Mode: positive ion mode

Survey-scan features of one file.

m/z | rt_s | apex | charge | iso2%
620.560 | 1051 | 9.9e1 | - | -
622.579 | 1052 | 9.5e1 | - | -
566.521 | 1052 | 9.2e1 | - | -
634.581 | 1054 | 8.3e1 | - | -
144.983 | 1056 | 2.6e2 | - | -
146.984 | 1056 | 1.3e2 | - | -
608.557 | 1057 | 8.9e1 | - | -
622.585 | 1057 | 8.0e1 | - | -
265.955 | 1057 | 1.2e2 | - | -
265.954 | 1060 | 1.2e2 | - | -
498.873 | 1060 | 1.6e2 | - | -
226.946 | 1061 | 3.4e2 | - | -
430.891 | 1061 | 2.7e2 | - | -
702.811 | 1061 | 1.8e2 | - | -
770.795 | 1061 | 1.7e2 | - | -
634.830 | 1061 | 1.6e2 | 1 | -
906.752 | 1061 | 1.2e2 | - | -
974.740 | 1061 | 9.2e1 | - | -
566.852 | 1061 | 1.7e2 | - | -
838.769 | 1061 | 1.5e2 | - | -
594.546 | 1062 | 8.4e1 | - | -
606.549 | 1062 | 8.8e1 | - | -
1042.722 | 1062 | 8.4e1 | 1 | -
622.578 | 1063 | 8.5e1 | - | -
362.910 | 1064 | 1.5e2 | - | -
650.600 | 1064 | 7.7e1 | - | -
648.585 | 1064 | 7.7e1 | - | -
580.545 | 1068 | 7.8e1 | - | -
449.765 | 1069 | 3.0e2 | - | -
494.780 | 1069 | 1.9e2 | - | -
527.811 | 1069 | 1.2e2 | - | -
149.955 | 1069 | 2.6e2 | - | -
102.037 | 1069 | 8.5e1 | - | -
115.970 | 1070 | 1.1e2 | - | -
243.880 | 1070 | 2.0e2 | - | -
223.985 | 1070 | 1.2e2 | - | -
303.874 | 1070 | 1.1e2 | - | -
284.899 | 1070 | 9.2e1 | - | -
241.876 | 1073 | 5.0e2 | 1 | -
282.902 | 1073 | 1.2e2 | - | -
